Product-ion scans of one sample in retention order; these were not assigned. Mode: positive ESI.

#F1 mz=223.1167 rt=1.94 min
**top** 105.0335,207.1405
**high** 93.0036,106.0354,108.0636,109.0993,112.9878,134.0946,136.1118,136.9551,141.9582,143.0761,150.0461,154.9786,157.1419,159.0844,159.9683,161.0640,163.1143,165.0958,167.0481,177.0005,178.9994,193.0637,194.9385,195.0634,197.0483,197.1338

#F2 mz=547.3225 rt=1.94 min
**top** 129.1011,337.1049
**high** 111.0665,156.0778,157.0807,183.1140,187.1129,213.1321,216.1357,257.1658,268.0650,269.0946,272.1657,276.1306,307.0257,310.1515,332.7838,338.1085,385.2317,391.7012,426.1764,447.1231,448.2421,463.2283,484.6738,511.0399,545.1528,545.2673

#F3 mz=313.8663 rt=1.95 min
**top** 149.0600
**high** 105.0334
**mid** 146.0739,150.0617,183.0988,208.0457,216.1256,237.0553,237.1308,253.0947,263.1490,298.1482
**low** 101.0704,106.0374,129.0674,141.0028,143.1118,156.0795,160.9934,166.0603,194.1315,209.1426,213.1118,221.0499,231.1207,265.1045,288.8331,295.8286

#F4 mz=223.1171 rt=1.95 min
**top** 95.0568,108.0884,109.0663,112.9730,113.0512,116.0729,120.9883,123.0814,125.0679,149.1003,161.1019,162.9671,165.0524,165.1265,167.0353,171.9036,179.0856,180.9396,181.0706,183.0719,184.9571,189.1254,195.0246,197.1013,205.1224,209.0621,215.0871,221.1061

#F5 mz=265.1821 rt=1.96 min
**top** 120.0810
**mid** 103.0552,121.0849,219.1477,263.1144
**low** 95.0855,99.0440,107.0533,116.0686,118.0881,125.0590,171.1147,172.1174,189.1637,192.1257,193.0831,200.0768,201.0736,209.1180,215.0244,223.0977,227.1542,234.0677,239.0646,242.1516,247.1491,253.0757,263.0300

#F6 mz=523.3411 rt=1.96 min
**top** 129.1028
**high** 116.0735,118.0044,141.0690,155.0821,179.1016,185.0761,197.0986,198.0879,211.0215,211.0908,226.1575,227.1586,265.1369,296.1057,303.0568,309.1090,332.2219,337.0966,365.1353,452.1104,465.7308,489.4874,500.1990,515.5837,515.9418,516.9131,519.2391

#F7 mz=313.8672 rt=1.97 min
**top** 149.0598
**mid** 105.0334,150.0628,159.1095,189.1227,228.0060,292.1028,295.1912
**low** 91.0525,99.0424,113.9535,127.9616,135.0840,162.9316,187.0993,209.0425,209.1225,216.1264,236.0706,254.0857,256.0894,262.0832,263.1626,266.1447,275.0533,279.1638,291.0386,312.1864

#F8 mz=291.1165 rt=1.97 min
**top** 139.0391
**high** 123.0433,165.0555,207.0628
**mid** 115.0540,119.0547,127.0417,140.0434,147.0449,148.0471,151.0363,163.0378,165.0191,169.0478,179.0732,189.0555,205.0910,249.0736,273.0754
**low** 111.0418,126.0927,128.0402,129.1021,165.1290,208.0717,240.0388,257.0692,271.0124

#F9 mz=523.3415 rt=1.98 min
**top** 226.1533
**high** 116.0729,129.1018,303.0861,337.1071,369.7157
**mid** 115.0470,142.9501,155.0850,183.0745,191.1210,197.0930,225.1150,227.1600,241.0822,242.1669,281.0670,315.1680,332.6749,354.6948,365.1370,395.1952,451.4974,458.5374,470.5010,485.5801,507.5042,520.2451

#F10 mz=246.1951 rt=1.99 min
**top** 187.0987
**high** 103.0775,188.0977
**mid** 99.9645,105.0712,132.0977,144.1057,147.1089,157.0571,160.9933,162.8985,183.0288,190.0286,191.1430,192.0376,197.1654,198.1157,199.1871,201.1271,202.1292,207.0660,211.0993,215.1074,221.0498,227.0851

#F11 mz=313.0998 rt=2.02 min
**top** 149.0602
**mid** 91.0525,105.0340,108.0057,121.1064,123.0858,139.0364,146.0714,147.1282,148.0484,150.0638,151.0462,154.9043,167.0121,168.0517,169.0481,183.0987,205.0767,228.9675,234.2290,253.1104,269.1728,270.1130,291.0977,311.1360,311.2553

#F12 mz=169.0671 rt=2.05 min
**top** 141.0540
**mid** 91.0554,98.0359,111.0083,112.0093,116.0494,116.9378,123.0440,125.0619,126.0317,136.9598,142.0596,143.0571,149.0978,151.0549,154.0272,167.1536
**low** 109.0300,110.0329,115.0577,121.1065,124.0583,134.9869,140.1543,141.9370,152.9582,153.0874

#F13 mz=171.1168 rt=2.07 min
**top** 141.0538
**high** 169.0502
**mid** 109.0287,110.0323,111.0074,111.0439,125.0596,126.0325,130.0118,139.0389,142.0594,144.1053,148.9837,150.0126,151.0373,154.0239,159.0643
**low** 93.0335,94.0361,95.0859,114.0617,121.0408,137.0947,138.0228,145.1070,150.0594,157.0447,165.0396

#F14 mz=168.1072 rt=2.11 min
**top** 149.1164
**high** 117.0903
**mid** 97.0305,105.0366,107.0429,109.0628,110.0067,110.0338,111.0084,112.0493,115.0065,121.0473,121.0955,124.0494,131.1067,132.1126,133.0672,141.0523,141.9842,147.0366,148.0714,149.9730,150.1214,166.0884
**low** 166.1422

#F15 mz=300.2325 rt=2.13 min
**top** 137.0597,283.1732
**high** 133.0858,177.1099
**mid** 94.0413,121.0649,122.0370,157.1319,159.0618,164.9962,170.0578,171.0991,177.1327,195.1246,197.1264,213.0879,239.1456,239.2397,241.0822,244.0455,254.1311,257.2449,258.2510,273.1059,275.2543,284.1796,297.1568,298.2030

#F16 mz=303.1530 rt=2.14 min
**top** 137.0595
**mid** 94.0413,122.0371,123.0439,138.0642,157.1339,273.1101
**low** 115.0491,130.0979,134.0322,136.0770,149.0592,152.0605,153.0702,154.0726,168.0651,181.0674,188.0277,197.0566,204.1383,213.0871,241.0882,242.0896,253.0843,274.0714,274.1142,285.1185,285.2757

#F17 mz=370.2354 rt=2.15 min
**top** 110.0722,147.0726,223.0950
**high** 93.0415,105.0712,111.0761,124.0405,155.0702,157.1319,163.0762,172.1029,195.0939,203.1169,205.1366,231.1055,231.1448,236.0980,242.0776,247.0300,259.9984,265.0461,274.1965,290.0844,295.0801,325.1964,334.1888,368.0966,368.1424

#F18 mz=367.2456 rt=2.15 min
**top** 365.1357
**mid** 324.1914,326.2138,347.1649
**low** 110.0735,129.1041,151.0755,153.0565,172.1069,184.0955,190.0369,203.1339,204.1326,207.0002,214.1142,223.0941,230.0760,245.0622,254.1268,265.1076,279.0491,306.1822,330.1449,346.1873,348.1721,349.1784,352.2129,364.8820

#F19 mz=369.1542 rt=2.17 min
**top** 129.1020,136.0724,223.1090,295.0766,335.2217,366.1364
**high** 110.0726,112.0703,129.0162,139.0735,144.9921,151.0872,171.0986,172.1226,177.0824,183.1498,185.0814,205.0824,206.0859,227.2679,272.0738,285.0776,292.1163,324.1647,335.1671,338.1256,367.1449,367.1931

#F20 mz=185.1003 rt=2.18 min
**top** 153.0548
**high** 154.0611
**mid** 110.0352,111.0461,125.0597,170.0590
**low** 95.0122,96.0265,96.9639,97.0305,97.0638,97.9696,108.0801,109.0288,121.0626,123.0438,123.0791,125.0195,126.0606,127.0380,139.0396,140.0441,141.0915,151.0779,155.0686,165.0886,171.0588,172.1303

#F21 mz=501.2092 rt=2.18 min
**top** 101.0688,129.1020,158.0154,169.0868,170.0344,182.9911,185.0810,225.0702,228.0959,242.0369,251.0932,270.1129,282.1512,283.1240,325.1103,326.1795,332.3884,349.7098,362.0905,385.6530,415.2202,415.7227,420.1856,426.2061,432.1256,433.1420,435.3004,498.8123

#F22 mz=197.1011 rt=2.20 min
**top** 151.0395
**high** 125.0585,179.0706
**mid** 91.0538,108.0194,110.0367,123.0814,149.0568,151.0748,152.0420,153.0451,153.0905,161.0539,163.0204,163.0785,180.0753,181.0860
**low** 93.0343,107.0500,119.0910,125.1101,127.0792,137.1273,138.0602,145.0280,165.0294,172.0782,175.0274

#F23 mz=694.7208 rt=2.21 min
**top** 110.0714,177.0863,264.1115,325.1516,381.1096,508.2493,582.7762,586.2418
**high** 167.0826,185.0814,224.1407,274.1281,288.1237,337.1173,341.1705,361.1700,375.0871,378.6767,387.7018,422.7163,458.1501,477.2136,494.2228,559.7495,607.7120,646.7995,682.2971,688.9672

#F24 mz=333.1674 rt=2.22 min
**top** 149.0609,167.0704
**high** 105.0329,137.0596,188.0700,205.0969
**mid** 94.0434,95.0462,118.0654,122.0371,123.0403,138.0619,139.0642,144.0839,146.0596,159.0905,168.0735,184.0488,189.0769,197.0588,206.0916,239.0719,271.0971,283.0985,297.1385,303.1240,316.1254,317.1128

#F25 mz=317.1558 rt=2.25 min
**top** 149.0598,194.0583,197.0809,209.0808,227.0911,263.0901
**high** 182.0592,210.0833,251.0907,281.1012
**mid** 105.0338,139.0384,150.0617,151.0391,152.0455,163.0357,167.0335,167.0680,179.0341,185.0818,193.0490,195.0620,203.0688,219.1005,235.0969,236.0689,252.0957,299.1082

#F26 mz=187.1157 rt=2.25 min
**top** 153.0543
**high** 125.0595,154.0631,185.0808
**mid** 93.0707,110.0340,111.0464,123.0804,124.0516,124.0826,139.0400,141.0978,142.0635,147.0583,151.0741,155.0668,159.0568,167.0661,167.1098,170.0570,170.0934
**low** 95.0112,95.0471,107.0142,127.0917,147.1210,157.0821,169.0876

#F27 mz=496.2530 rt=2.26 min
**top** 185.0807
**high** 153.0529,209.0822,227.0892,281.1025
**mid** 110.0647,115.0380,125.0615,133.0469,143.0001,154.0603,155.0323,163.0672,186.0841,191.0717,225.0764,228.0984,262.0157,299.1114,311.1176,317.1271,318.1312,335.0728,347.1349,348.1346,399.1418,430.1312,462.4971

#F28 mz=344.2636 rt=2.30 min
**top** 327.2021
**high** 133.0860,163.0752
**mid** 105.0344,164.0776,177.1120,178.1140,221.1375,239.1481,283.1761,328.2056
**low** 89.0612,106.0374,132.0715,134.0881,135.1010,153.0590,195.1212,222.0886,241.1521,242.2041,247.1277,264.1761,265.1622,282.0712,309.1900,329.2084,333.6910

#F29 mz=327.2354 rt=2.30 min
**top** 133.0868
**high** 177.1124
**mid** 97.1050,110.0704,129.0998,133.1269,134.0897,143.1046,144.0814,165.0881,169.0972,178.1158,186.1161,187.1020,219.2046,221.1375,239.1458,265.1610,273.0717,283.1733,284.1714,285.0945,285.2761,291.1961,303.2955,307.1309,315.0798,325.1546

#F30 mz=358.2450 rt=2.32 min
**top** 163.0748
**high** 105.0346,164.0780
**mid** 93.0458,98.9791,131.0749,133.0833,149.0735,175.1327,177.1080,181.9840,191.0936,198.0374,199.0544,217.0773,227.0103,228.0389,233.1198,243.1270,255.1452,264.1309,293.1434,295.1730,297.1552,313.1840,323.1596,341.1784,342.1831

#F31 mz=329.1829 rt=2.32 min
**top** 136.0747
**high** 149.0597
**mid** 92.0569,100.0759,105.0330,105.8819,107.0478,115.0513,116.0686,117.0753,118.0605,137.0863,138.0929,151.0071,157.0896,169.1412,177.1195,197.1320,199.1077,203.1056,215.1383,228.1570,229.0407,280.0945,292.0144,296.1671,302.0814,327.1756

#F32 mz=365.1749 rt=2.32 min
**top** 363.1629
**mid** 105.0337,107.0882,121.9920,129.1011,130.0866,149.0662,150.0582,198.1018,204.1042,231.1327,241.0482,243.0984,254.7579,258.0146,273.1079,304.1201,304.1826,309.0670,313.1082,328.8494,329.2569,339.2233,347.1974,348.1539,349.1392,363.2351,363.3971

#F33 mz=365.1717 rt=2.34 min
**top** 121.0396,304.1623
**high** 94.0457,111.0456,111.1168,120.0062,125.1323,129.1066,130.1070,135.0723,136.0422,152.0571,159.0944,159.1170,164.0730,172.1122,178.9712,190.1191,204.1042,213.1060,243.0996,252.0961,260.1836,279.1371,293.1877,320.1609,347.1937,348.1716

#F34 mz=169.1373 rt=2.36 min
**top** 152.1064
**mid** 111.1168,112.0755,124.1119,135.1047,153.0914,153.1096
**low** 94.0684,96.0440,99.0404,100.9909,105.0325,109.0609,109.1036,110.0570,111.0120,120.0846,121.9854,125.1078,127.1051,128.1096,128.9868,137.0668,139.9847,149.9730,159.0645,167.0121,167.1203

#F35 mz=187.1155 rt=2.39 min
**top** 123.0805
**high** 151.0749
**mid** 93.0707,95.0845,96.0869,98.9533,105.0346,105.0702,107.0857,109.0667,124.0840,125.0967,128.9801,133.0627,136.0909,137.0621,141.0902,142.0316,142.0934,143.9574,149.0953,156.0621,166.0603,167.1064,169.0843,170.0889,185.0832
**low** 167.0751

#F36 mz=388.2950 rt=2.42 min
**top** 371.2275
**high** 133.0858
**mid** 177.1120,221.1380,283.1758,327.1996,372.2299
**low** 89.0591,131.0689,134.0889,178.1170,189.1240,201.1202,207.1385,239.1481,265.1649,276.1594,309.1854,328.2083,353.2218,373.2346

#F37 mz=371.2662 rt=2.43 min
**top** 133.0861,177.1119
**high** 327.2009
**mid** 131.0730,134.0877,135.0993,142.9452,175.0940,221.1380,222.1406,239.1510,245.0744,265.1640,283.1758,326.1709
**low** 127.0432,158.9989,159.1043,178.1150,219.1265,223.0761,241.0808,243.1547,251.9191,271.1528,285.0774,369.1834,369.2207

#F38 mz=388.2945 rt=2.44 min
**top** 371.2267
**high** 133.0855
**mid** 131.0714,177.1122,221.1367,265.1661,283.1736,372.2310,373.2306
**low** 134.0881,139.1063,149.0637,190.1291,195.1098,201.1251,209.1527,212.1346,222.1427,239.1482,266.0892,268.0745,284.1785,327.1987,328.2072,349.1745,353.2125,381.8555,386.2258

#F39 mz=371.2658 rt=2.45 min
**top** 133.0848
**high** 177.1107
**mid** 91.0524,120.0670,121.0998,123.0426,156.0744,171.0997,178.1174,195.0993,199.1131,219.1796,221.1404,242.0863,243.1299,265.1709,271.0907,279.0837,283.0234,296.0574,299.1030,312.1537,316.8129,325.1147,327.1987,352.2238,369.1265,369.2272

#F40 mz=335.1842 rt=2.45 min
**top** 150.0632
**high** 105.0316,119.0866,120.0824,135.0052,139.0524,142.0647,143.1181,149.0622,159.9732,161.1219,165.0829,170.0628,173.1177,197.0090,198.0653,201.0113,209.1107,236.0979,250.0797,251.0584,264.1081,285.1345,286.0955,299.1615,305.1124,316.0614,333.2950

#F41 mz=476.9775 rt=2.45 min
**top** 171.1120
**high** 129.1018,143.1160,186.1234,228.1304,418.8835
**mid** 110.0964,137.0667,140.1188,155.1072,157.0969,195.1091,201.1260,221.0733,244.1251,263.0840,264.1805,283.1400,285.1379,299.1683,299.2118,325.2106,339.1974,413.2069,420.2221,443.2583,470.9253,471.9638

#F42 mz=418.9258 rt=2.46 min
**top** 221.0775,253.0914,412.8812,413.2150
**high** 106.0493,110.0706,129.0677,129.1015,268.0791,334.1537,384.2019
**mid** 116.0352,124.0413,134.0437,137.0242,140.0326,181.1084,187.1065,203.0648,222.0780,235.0839,237.1386,250.0674,254.0953,352.1620,365.1974,383.8659,413.8831

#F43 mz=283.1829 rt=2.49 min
**top** 265.1449,281.1365
**high** 247.1289,251.0850,266.1436,268.0780
**mid** 99.0444,103.0735,109.0309,123.0748,125.0567,131.0886,139.0666,143.0381,155.0628,156.0944,161.1019,201.1204,218.0803,219.0952,220.0843,223.0942,248.1375,252.1025,253.0789,263.1314,264.1323,267.1738

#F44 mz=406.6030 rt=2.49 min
**top** 400.8896
**high** 129.0997,147.0781,147.1138,173.1275,175.0708,209.1565,241.1409,270.1405,272.1494,275.1616,281.1971,286.1401,288.1575,347.1625,372.1953,372.3583
**mid** 155.1198,169.1316,177.0957,183.1131,185.0084,195.0884,211.1572,215.1454,225.1449,240.1424,329.7117

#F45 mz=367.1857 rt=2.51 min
**top** 365.1345
**low** 123.0460,133.0236,184.0523,188.0822,210.1154,212.0855,223.1060,227.0671,234.1225,242.1359,243.1015,244.1200,283.0503,284.1217,291.0434,297.1738,297.2013,305.1392,329.1928,332.1637,333.1589,337.1355,347.1904,349.1366,350.1100,365.1930

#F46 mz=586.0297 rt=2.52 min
**top** 110.0709,120.0758,129.1040,149.0588,171.0765,184.0549,241.1452,282.1411,302.1607,324.1466,343.1525,458.2216,469.2639,494.9078,504.2709,505.7140,528.5081,545.8009,566.3444,579.1482,579.6124,579.6489,579.9763,582.6702,583.1966,584.2033,584.3031,584.3420

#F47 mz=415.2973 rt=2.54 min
**top** 133.0865,177.1116
**mid** 131.0701,134.0882,175.1020,178.1143,221.1377,265.1628,283.1745,309.1918,327.2026,371.2260
**low** 166.0807,172.1295,177.0374,180.1327,187.1008,195.1253,222.1371,239.1259,239.1492,260.1501,282.1895,327.2505,328.2091,349.2082,360.0619,399.9045

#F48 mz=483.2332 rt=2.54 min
**top** 137.0586,315.1205
**high** 97.0266,117.0710,142.1193,155.1048,167.0455,168.1085,169.0455,173.0602,174.1290,188.1041,209.0534,210.0628,280.1278,285.1050,297.1097,306.1274,316.1264,331.1138,335.1089,348.1380,351.0832,411.2474,471.7611,480.2019,480.7598,481.1814

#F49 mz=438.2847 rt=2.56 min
**top** 173.1255
**high** 135.9981,168.1161,235.0980,237.0795,241.1191,265.1528,284.0345,306.1621,313.1522,432.2410
**mid** 129.0996,134.0460,136.0601,184.0711,229.0757,243.0494,244.0578,263.0301,278.1114,288.1027,333.1060,335.0942,352.2015,354.9792,420.2018,421.2417,428.7281

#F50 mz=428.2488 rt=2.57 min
**top** 98.9849,104.1057,124.9998,177.1107,184.0738,226.0999,415.2552
**high** 100.9369,103.0330,110.0713,131.0680,133.0833,145.0471,148.0653,158.1203,191.0879,204.1296,231.1144,252.1149,279.2033,284.0512,296.1978,313.1909,329.0727,358.6559,399.1771,410.1900,425.2027

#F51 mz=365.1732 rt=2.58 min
**top** 234.1241,363.1960
**high** 120.0802
**mid** 120.0606,122.0292,127.0769,149.0611,150.0641,155.0676,166.0883,179.0535,183.0636,204.1296,217.0859,220.0930,228.1678,229.0727,235.1224,275.1651,298.9518,305.0856,326.7218,327.0849,330.6977,345.1405,345.2439,348.0683,363.1556

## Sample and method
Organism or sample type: Homo sapiens
Acquired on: maXis
Study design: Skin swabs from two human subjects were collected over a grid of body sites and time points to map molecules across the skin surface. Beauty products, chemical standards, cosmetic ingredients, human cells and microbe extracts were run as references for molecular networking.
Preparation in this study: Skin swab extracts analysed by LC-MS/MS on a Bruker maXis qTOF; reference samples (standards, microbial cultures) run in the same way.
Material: skin swab
Study: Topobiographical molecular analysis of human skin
